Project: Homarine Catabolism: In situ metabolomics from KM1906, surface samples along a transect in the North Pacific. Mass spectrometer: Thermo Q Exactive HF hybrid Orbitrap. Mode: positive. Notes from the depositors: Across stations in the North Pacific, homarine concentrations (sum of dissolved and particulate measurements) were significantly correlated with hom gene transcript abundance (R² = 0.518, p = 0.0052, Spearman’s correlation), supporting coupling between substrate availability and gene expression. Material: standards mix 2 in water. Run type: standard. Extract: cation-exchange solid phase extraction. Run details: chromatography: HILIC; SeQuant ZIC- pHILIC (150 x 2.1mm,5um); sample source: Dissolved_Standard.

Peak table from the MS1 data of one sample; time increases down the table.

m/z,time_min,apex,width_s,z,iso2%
356.280,15.97,2.6e4,16,-,-
173.117,15.97,2.4e4,45,-,-
117.066,15.99,2.9e4,54,-,-
183.993,15.99,2.9e4,16,-,-
87.092,15.99,2.7e4,53,-,-
102.056,15.99,2.5e4,12,-,-
155.071,16.02,3.2e4,66,-,-
136.076,16.02,2.7e4,66,-,-
227.253,16.04,2.7e4,14,-,-
504.884,16.05,2.8e4,56,-,-
166.087,16.05,2.5e4,16,-,-
163.148,16.05,2.4e4,14,-,-
112.076,16.07,2.5e4,32,-,-
239.128,16.08,2.9e4,6,-,-
113.071,16.08,2.8e4,50,-,-
294.207,16.08,2.4e4,15,-,-
60.058,16.10,9.0e4,5,-,-
191.164,16.10,9.0e4,34,-,-
246.170,16.10,3.2e4,208,-,-
227.256,16.10,3.1e4,15,-,-
304.900,16.10,3.1e4,49,-,-
230.248,16.10,3.0e4,41,-,-
149.931,16.10,2.9e4,148,-,-
284.295,16.10,2.9e4,67,-,-
368.098,16.10,2.9e4,5,-,-
478.865,16.10,2.7e4,7,-,-
396.395,16.10,2.6e4,25,-,-
115.087,16.10,2.5e4,68,-,-
103.087,16.10,2.4e4,32,-,-
147.931,16.11,3.2e4,177,-,-
135.117,16.11,3.0e4,59,-,-
211.011,16.11,2.9e4,34,-,-
112.062,16.13,1.5e5,9,-,-
96.055,16.13,3.8e4,12,-,-
85.052,16.13,3.7e4,14,-,-
159.022,16.13,3.5e4,10,-,-
86.097,16.13,3.4e4,69,-,-
158.081,16.13,2.6e4,16,-,-
202.144,16.13,2.5e4,44,-,-
144.081,16.13,2.4e4,11,-,-
233.150,16.14,8.5e4,25,-,-
183.010,16.14,3.7e4,100,-,-
280.163,16.14,3.3e4,41,-,-
70.041,16.14,2.9e4,6,-,-
744.085,16.14,2.8e4,5,-,-
190.157,16.16,1.4e5,24,-,-
209.013,16.16,1.4e5,189,-,-
144.139,16.16,1.1e5,42,-,-
228.232,16.16,4.5e4,53,-,-
133.097,16.16,4.1e4,92,-,-
390.965,16.16,4.1e4,116,-,-
170.118,16.16,3.3e4,369,-,-
200.201,16.16,3.3e4,7,-,-
213.160,16.16,2.9e4,19,-,-
85.077,16.16,2.8e4,5,-,-
178.123,16.16,2.8e4,66,-,-
169.086,16.17,3.5e4,29,-,-
111.045,16.17,3.0e4,37,-,-
196.995,16.19,3.2e4,150,-,-
98.061,16.19,2.5e4,13,-,-
118.968,16.20,2.5e4,14,-,-
112.076,16.22,2.6e4,7,-,-
138.092,16.22,2.5e4,23,-,-
165.991,16.23,1.1e5,269,-,-
60.082,16.23,3.1e4,21,-,-
128.071,16.23,3.0e4,287,-,-
165.091,16.23,2.7e4,38,-,-
83.086,16.25,2.8e4,15,-,-
360.181,16.26,3.7e4,42,-,-
240.143,16.26,3.1e4,25,-,-
183.993,16.26,2.7e4,36,-,-
72.045,16.30,2.7e4,82,-,-
164.137,16.30,2.6e4,7,-,-
99.067,16.30,2.5e4,31,-,-
194.998,16.31,1.8e5,254,-,-
360.075,16.31,9.9e4,17,-,-
351.938,16.31,3.3e4,7,-,-
312.041,16.31,2.7e4,8,-,-
500.891,16.31,2.5e4,21,-,-
536.166,16.33,3.2e4,42,-,-
224.100,16.33,2.7e4,62,-,-
269.211,16.33,2.4e4,35,-,-
188.128,16.34,3.5e4,88,-,-
154.086,16.34,3.1e4,85,-,-
98.962,16.34,2.8e4,43,-,-
87.092,16.34,2.7e4,14,-,-
227.256,16.34,2.5e4,21,-,-
181.015,16.37,7.7e4,111,-,-
198.149,16.37,2.8e4,55,-,-
258.111,16.37,2.6e4,6,-,-
113.060,16.39,3.1e4,66,-,-
227.164,16.40,3.2e4,205,-,-
273.127,16.40,3.0e4,62,-,-
210.098,16.40,2.6e4,55,-,-
378.903,16.40,2.5e4,46,-,-
200.201,16.40,2.4e4,18,-,-
300.928,16.42,3.1e4,23,-,-
73.077,16.42,2.8e4,64,-,-
103.087,16.42,2.6e4,68,-,-
368.098,16.42,2.4e4,11,-,-
108.081,16.44,3.0e4,52,-,-
253.216,16.44,2.8e4,18,-,-
109.065,16.44,2.7e4,73,-,-
193.159,16.44,2.4e4,40,-,-
140.991,16.48,2.5e4,28,-,-
170.154,16.48,2.4e4,18,-,-
111.117,16.50,3.0e4,158,-,-
60.058,16.51,9.3e4,19,-,-
140.986,16.53,5.7e4,30,-,-
110.061,16.53,2.6e4,212,-,-
186.186,16.54,2.6e4,30,-,-
170.979,16.59,2.7e4,39,-,-
144.928,16.61,2.8e4,42,-,-
148.040,16.61,2.8e4,104,-,-
93.041,16.64,2.5e4,17,-,-
126.970,16.65,4.4e4,42,-,-
239.128,16.67,3.1e4,125,-,-
360.150,16.67,2.4e4,12,-,-
138.092,16.68,2.6e4,20,-,-
396.395,16.68,2.5e4,42,-,-
400.888,16.74,1.1e5,151,-,-
240.143,16.74,2.4e4,22,-,-
121.966,16.79,1.9e5,13,-,-
304.900,16.79,2.8e4,64,-,-
60.058,16.82,9.8e4,23,-,-
160.097,16.84,1.8e5,6,-,-
132.102,16.84,1.4e5,4,-,-
87.092,16.84,3.7e4,30,-,-
138.055,16.84,2.7e4,20,-,-
102.055,16.84,2.5e4,50,-,-
244.093,16.84,2.4e4,49,-,-
159.023,16.87,7.7e4,5,-,-
85.052,16.88,6.3e4,10,-,-
96.056,16.88,4.9e4,15,-,-
150.128,16.91,2.5e4,13,-,-
160.097,16.94,1.9e5,7,-,-
127.073,16.94,1.4e5,4,-,-
132.102,16.94,1.4e5,4,-,-
137.046,16.94,9.3e4,4,-,-
126.067,16.94,9.0e4,5,-,-
139.050,16.94,8.1e4,5,-,-
368.098,16.94,3.1e4,18,-,-
204.123,16.94,3.1e4,27,-,-
178.123,16.94,2.7e4,23,-,-
130.050,16.94,2.5e4,7,-,-
99.067,16.94,2.4e4,25,-,-
311.945,16.96,2.8e4,25,-,-
462.147,16.96,2.6e4,14,-,-
399.892,17.02,3.7e4,68,-,-
211.011,17.02,2.7e4,10,-,-
475.894,17.02,2.5e4,11,-,-
200.968,17.04,1.7e5,300,-,-
382.877,17.04,4.9e4,115,-,-
253.216,17.04,2.5e4,41,-,-
187.133,17.04,2.5e4,6,-,-
125.973,17.05,4.1e4,67,-,-
392.961,17.05,3.7e4,119,-,-
249.961,17.05,3.4e4,103,-,-
401.888,17.05,3.3e4,16,-,-
85.077,17.05,2.9e4,24,-,-
108.045,17.07,3.7e4,78,-,-
149.931,17.07,2.8e4,60,-,-
213.160,17.07,2.6e4,37,-,-
183.175,17.07,2.5e4,9,-,-
261.121,17.08,2.8e4,58,-,-
60.058,17.10,9.6e4,7,-,-
164.137,17.13,2.9e4,18,-,-
378.903,17.14,3.2e4,29,-,-
191.968,17.14,2.9e4,76,-,-
272.143,17.14,2.5e4,40,-,-
164.128,17.22,2.9e4,31,-,-
173.958,17.22,2.6e4,39,-,-
60.058,17.24,1.1e5,12,-,-
166.966,17.24,9.1e4,190,-,-
345.887,17.24,6.8e4,48,-,-
142.948,17.24,3.1e4,55,-,-
210.097,17.25,2.9e4,73,-,-
112.076,17.27,2.6e4,131,-,-
342.927,17.28,3.1e4,142,-,-
113.071,17.28,2.7e4,62,-,-
224.946,17.30,3.7e4,55,-,-
452.882,17.30,2.9e4,35,-,-
130.050,17.30,2.8e4,40,-,-
218.937,17.30,2.8e4,36,-,-
288.254,17.30,2.6e4,51,-,-
269.108,17.30,2.5e4,75,-,-
216.980,17.31,7.8e4,287,-,-
340.932,17.31,3.7e4,49,-,-
118.968,17.31,2.6e4,50,-,-
209.911,17.31,2.6e4,99,-,-
117.066,17.31,2.5e4,37,-,-
169.002,17.33,1.3e5,255,-,-
230.917,17.33,9.7e4,89,-,-
347.883,17.33,5.8e4,44,-,-
232.912,17.34,4.8e4,34,-,-
318.939,17.34,4.1e4,96,-,-
462.147,17.34,2.5e4,13,-,-
419.316,17.34,2.4e4,77,-,-
98.962,17.36,3.2e4,61,-,-
144.928,17.36,2.6e4,35,-,-
170.998,17.38,5.5e4,184,-,-
194.005,17.38,3.9e4,77,-,-
233.987,17.39,2.8e4,36,-,-
141.984,17.41,1.7e5,249,-,-
182.980,17.41,2.8e4,168,-,-
117.960,17.42,7.0e4,161,-,-
173.117,17.42,2.5e4,8,-,-
183.018,17.44,4.9e4,166,-,-
210.029,17.44,4.0e4,65,-,-
277.129,17.44,2.8e4,11,-,-
132.077,17.44,2.6e4,17,-,-
60.058,17.45,9.5e4,7,-,-
139.050,17.45,2.7e4,27,-,-
360.150,17.45,2.4e4,15,-,-
154.986,17.47,4.0e4,157,-,-
280.163,17.47,2.7e4,37,-,-
142.996,17.47,2.7e4,86,-,-
180.982,17.48,1.7e5,282,-,-
149.117,17.48,3.1e4,64,-,-
267.269,17.50,3.8e4,437,-,-
185.997,17.50,2.5e4,9,-,-
213.160,17.51,2.7e4,24,-,-
108.081,17.51,2.6e4,88,-,-
335.976,17.53,3.0e4,84,-,-
86.097,17.53,2.7e4,17,-,-
156.102,17.53,2.7e4,43,-,-
115.051,17.53,2.5e4,7,-,-
112.062,17.54,1.1e5,21,-,-
184.002,17.54,5.9e4,176,-,-
263.941,17.54,3.4e4,14,-,-
426.852,17.54,2.8e4,17,-,-
60.058,17.56,1.0e5,4,-,-
524.770,17.56,7.9e4,12,-,-
181.997,17.56,5.8e4,61,-,-
246.915,17.56,5.8e4,12,-,-
166.050,17.56,5.1e4,222,-,-
362.848,17.56,4.5e4,17,-,-
337.853,17.56,2.8e4,9,-,-
269.211,17.56,2.8e4,88,-,-
396.395,17.56,2.5e4,9,-,-
514.859,17.57,1.8e5,11,-,-
335.910,17.57,9.6e4,14,-,-
340.866,17.57,7.8e4,15,-,-
378.879,17.57,6.7e4,15,-,-
546.752,17.57,5.3e4,12,-,-
309.923,17.57,4.6e4,16,-,-
497.832,17.57,4.1e4,10,-,-
165.091,17.57,3.2e4,94,-,-
300.844,17.57,3.0e4,12,-,-
110.060,17.57,2.8e4,44,-,-
493.328,17.57,2.7e4,18,-,-
143.981,17.57,2.7e4,92,-,-
314.147,17.57,2.5e4,72,-,-
416.867,17.57,2.5e4,12,-,-
519.815,17.59,1.3e5,11,-,-
268.897,17.59,4.6e4,18,-,-
470.816,17.59,3.8e4,16,-,-
502.788,17.59,3.3e4,8,-,-
230.140,17.59,3.1e4,35,-,-
183.993,17.59,3.0e4,43,-,-
380.875,17.59,2.8e4,10,-,-
386.846,17.59,2.6e4,16,-,-
421.897,17.59,2.5e4,14,-,-
111.067,17.59,2.5e4,69,-,-
400.862,17.59,2.4e4,15,-,-
279.915,17.61,1.5e5,14,-,-
303.915,17.61,4.3e4,17,-,-
423.818,17.61,3.2e4,18,-,-
198.149,17.61,2.9e4,31,-,-
359.835,17.61,2.8e4,12,-,-
287.941,17.61,2.6e4,14,-,-
298.960,17.61,2.6e4,10,-,-
98.061,17.61,2.6e4,69,-,-
490.894,17.61,2.6e4,15,-,-
119.086,17.61,2.4e4,55,-,-
306.852,17.62,9.8e4,17,-,-
421.823,17.62,8.2e4,16,-,-
325.897,17.62,8.0e4,17,-,-
354.880,17.62,3.8e4,16,-,-
108.045,17.62,3.1e4,29,-,-
84.081,17.62,2.9e4,14,-,-
264.893,17.62,2.8e4,11,-,-
155.070,17.62,2.8e4,41,-,-
290.879,17.62,2.6e4,13,-,-
140.991,17.62,2.4e4,38,-,-
196.013,17.64,4.2e4,57,-,-
230.175,17.64,3.1e4,162,-,-
278.862,17.64,2.8e4,17,-,-
133.975,17.64,2.7e4,9,-,-
158.986,17.65,1.0e5,270,-,-
103.087,17.65,3.6e4,6,-,-
202.144,17.65,2.7e4,63,-,-
191.968,17.65,2.7e4,15,-,-
475.298,17.67,2.6e4,29,-,-
520.356,17.70,4.9e4,93,-,-
72.045,17.70,2.5e4,15,-,-
370.983,17.70,2.5e4,6,-,-
143.040,17.71,1.8e5,152,-,-
116.972,17.71,6.5e4,52,-,-
172.153,17.71,2.7e4,31,-,-
60.058,17.76,1.0e5,6,-,-
147.081,17.76,2.6e4,10,-,-
172.116,17.82,2.5e4,24,-,-
411.990,17.84,3.1e4,75,-,-
111.117,17.84,2.5e4,54,-,-
280.163,17.87,2.9e4,80,-,-
60.058,17.88,8.9e4,10,-,-
209.190,17.91,2.7e4,7,-,-
137.096,17.91,2.4e4,146,-,-
102.055,17.99,2.6e4,24,-,-
180.102,17.99,2.5e4,10,-,-
187.133,17.99,2.4e4,19,-,-
478.866,18.05,2.8e4,49,-,-
60.058,18.07,7.1e4,4,-,-
98.061,18.08,2.7e4,37,-,-
297.961,18.11,2.8e4,68,-,-
337.899,18.14,1.8e5,14,-,-
60.058,18.14,7.8e4,5,-,-
342.855,18.14,5.1e4,11,-,-
223.075,18.14,4.2e4,82,-,-
354.926,18.14,3.1e4,11,-,-
360.150,18.14,2.6e4,68,-,-
108.045,18.14,2.5e4,63,-,-
364.837,18.17,3.2e4,16,-,-
147.113,18.17,2.5e4,45,-,-
536.166,18.19,2.4e4,43,-,-
419.316,18.24,2.5e4,5,-,-
135.117,18.27,2.9e4,121,-,-
300.885,18.28,2.9e4,28,-,-
153.077,18.28,2.5e4,10,-,-
284.295,18.31,3.1e4,21,-,-
113.060,18.33,2.6e4,90,-,-
224.100,18.33,2.4e4,16,-,-
132.077,18.37,3.0e4,16,-,-
72.045,18.37,2.8e4,54,-,-
304.900,18.39,2.8e4,79,-,-
117.066,18.39,2.8e4,17,-,-
173.958,18.39,2.5e4,21,-,-
120.066,18.47,2.8e4,38,-,-
178.123,18.47,2.4e4,5,-,-
309.315,18.48,4.0e4,239,-,-
159.022,18.48,2.4e4,9,-,-
60.058,18.50,7.6e4,17,-,-
504.885,18.50,3.7e4,85,-,-
260.151,18.50,2.7e4,93,-,-
85.077,18.50,2.6e4,24,-,-
175.054,18.50,2.4e4,32,-,-
112.062,18.51,9.2e4,22,-,-
233.987,18.51,3.4e4,91,-,-
370.982,18.51,3.1e4,66,-,-
109.065,18.51,3.0e4,86,-,-
191.164,18.53,2.7e4,91,-,-
142.061,18.53,2.5e4,15,-,-
249.961,18.54,3.7e4,124,-,-
133.097,18.57,3.0e4,73,-,-
193.159,18.59,3.0e4,82,-,-
182.980,18.59,2.8e4,77,-,-
233.968,18.59,2.8e4,30,-,-
371.316,18.59,2.5e4,10,-,-
352.910,18.59,2.5e4,31,-,-
340.932,18.61,3.5e4,61,-,-
342.927,18.61,2.8e4,43,-,-
102.055,18.61,2.7e4,30,-,-
147.978,18.61,2.5e4,15,-,-
186.953,18.62,1.8e5,318,-,-
210.930,18.62,1.0e5,121,-,-
297.243,18.62,3.4e4,159,-,-
191.968,18.62,2.9e4,110,-,-
149.014,18.64,3.2e4,234,-,-
143.981,18.64,2.6e4,15,-,-
173.117,18.64,2.6e4,73,-,-
196.995,18.64,2.5e4,38,-,-
230.917,18.65,1.3e5,166,-,-
222.950,18.65,8.2e4,95,-,-
119.086,18.67,2.5e4,12,-,-
269.108,18.67,2.5e4,50,-,-
142.086,18.68,2.5e4,54,-,-
60.058,18.73,7.0e4,6,-,-
114.067,18.76,2.8e4,64,-,-
173.958,18.82,2.5e4,41,-,-
205.086,18.84,3.6e4,260,-,-
253.216,18.84,2.8e4,74,-,-
202.964,18.85,8.2e4,118,-,-
232.912,18.85,5.7e4,137,-,-
179.990,18.85,3.5e4,36,-,-
281.248,18.87,3.2e4,235,-,-
362.929,18.87,2.5e4,29,-,-
183.010,18.88,2.5e4,42,-,-
175.119,18.90,1.7e5,70,-,-
141.051,18.90,2.9e4,64,-,-
195.175,18.91,2.4e4,28,-,-
462.147,18.94,2.9e4,33,-,-
137.133,18.94,2.7e4,121,-,-
99.067,18.94,2.5e4,19,-,-
188.948,18.98,8.4e4,100,-,-
103.087,19.02,2.6e4,30,-,-
133.097,19.04,2.7e4,71,-,-
104.108,19.05,1.2e5,4,-,-
126.066,19.05,1.1e5,4,-,-
127.073,19.05,1.0e5,4,-,-
